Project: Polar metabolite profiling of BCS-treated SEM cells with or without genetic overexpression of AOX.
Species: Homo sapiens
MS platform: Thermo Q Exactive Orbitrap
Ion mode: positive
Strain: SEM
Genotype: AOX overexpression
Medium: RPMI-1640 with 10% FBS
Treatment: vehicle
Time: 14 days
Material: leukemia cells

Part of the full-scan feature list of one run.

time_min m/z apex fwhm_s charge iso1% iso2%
18.08 784.729 4.6e5 23 - - -
18.08 637.791 4.5e5 23 - - -
18.08 274.897 4.4e5 26 - - -
18.08 422.883 3.9e5 22 - - -
18.08 340.858 3.9e5 29 - - -
18.08 919.734 3.8e5 16 - - -
18.08 593.803 3.6e5 26 - - -
18.08 712.251 3.0e5 12 - - -
18.08 356.911 2.9e5 29 - - -
18.08 626.284 2.8e5 22 - - -
18.08 659.271 2.7e5 19 - - -
18.08 340.862 2.7e5 26 - - -
18.08 719.297 2.7e5 12 2 71 -
18.08 842.791 2.6e5 22 - - -
18.08 856.258 2.4e5 13 - - -
18.08 372.906 2.4e5 19 - - -
18.08 921.706 2.3e5 22 - - -
18.08 817.713 2.3e5 20 - - -
18.08 930.723 2.2e5 20 - - -
18.08 168.938 2.2e5 31 - - -
18.08 594.829 2.0e5 25 - - -
18.08 441.295 2.0e5 31 - - -
18.08 688.295 2.0e5 19 - - -
18.08 572.820 1.9e5 18 - - -
18.08 866.714 1.9e5 26 - - -
18.08 150.026 1.8e5 120 - - -
18.08 722.773 1.7e5 26 - - -
18.08 274.787 1.5e5 26 - - -
18.08 316.905 1.5e5 26 - - -
18.08 86.974 1.3e5 25 - - -
18.08 422.869 1.3e5 22 - - -
18.08 77.641 1.3e5 22 - - -
18.08 85.219 1.2e5 26 - - -
18.08 484.842 1.2e5 19 - - -
18.08 82.026 8.6e4 25 - - -
18.10 319.902 5.0e5 28 - - -
18.10 571.847 4.5e5 26 - - -
18.10 677.805 4.0e5 19 - - -
18.10 465.883 3.7e5 25 - - -
18.10 426.866 3.5e5 22 - - -
18.10 765.732 3.1e5 19 - - -
18.10 274.889 3.0e5 18 - - -
18.10 239.088 3.0e5 23 - - -
18.10 234.901 2.9e5 32 - - -
18.10 781.295 2.9e5 22 - - -
18.10 168.953 2.6e5 18 - - -
18.10 792.287 2.5e5 16 - - -
18.10 846.736 2.3e5 22 - - -
18.10 273.166 2.1e5 26 - - -
18.10 75.200 2.1e5 19 - - -
18.10 876.268 2.1e5 19 - - -
18.10 408.867 2.1e5 20 - - -
18.10 728.316 2.0e5 29 - - -
18.10 657.298 2.0e5 19 - - -
18.10 315.904 1.9e5 28 - - -
18.10 803.278 1.9e5 20 - - -
18.10 149.059 1.8e5 616 - - -
18.10 814.270 1.7e5 16 - - -
18.10 234.824 1.7e5 10 - - -
18.10 898.251 1.7e5 19 - - -
18.10 559.852 1.7e5 16 - - -
18.10 301.139 1.6e5 28 - - -
18.10 854.284 1.5e5 22 - - -
18.10 342.895 1.4e5 9 - - -
18.10 249.964 1.4e5 16 - - -
18.10 79.646 1.1e5 26 - - -
18.10 104.008 1.1e5 21 - - -
18.10 84.531 9.0e4 15 - - -
18.13 793.758 5.3e5 16 - - -
18.13 526.830 4.6e5 26 - - -
18.13 888.734 4.6e5 23 1 63 -
18.13 413.264 4.4e5 26 1 23 -
18.13 961.721 3.7e5 9 - - -
18.13 778.821 3.6e5 26 - - -
18.13 213.145 2.8e5 28 - - -
18.13 717.825 2.7e5 20 1 49 -
18.13 171.099 2.5e5 18 - - -
18.13 380.847 2.4e5 18 - - -
18.13 750.293 2.4e5 25 - - -
18.13 655.326 2.2e5 22 - - -
18.13 604.319 1.9e5 20 - - -
18.13 234.821 1.9e5 31 - - -
18.13 686.323 1.7e5 25 - - -
18.13 425.285 1.6e5 26 - - -
18.13 332.867 1.5e5 28 - - -
18.13 553.311 1.5e5 23 - - -
18.13 100.075 1.2e5 19 - - -
18.13 103.194 9.8e4 22 - - -
18.15 128.961 4.7e5 32 - - -
18.15 739.307 2.4e5 28 - - -
18.15 128.940 1.9e5 32 - - -
18.15 202.921 1.6e5 83 - - -
18.15 626.784 1.5e5 16 - - -
18.15 806.723 1.5e5 23 - - -
18.15 142.966 1.4e5 26 - - -
18.15 128.980 1.3e5 31 - - -
18.15 969.770 1.2e5 10 - - -
18.18 762.757 3.6e5 22 - - -
18.18 730.288 1.7e5 26 - - -
18.18 378.877 1.5e5 12 - - -
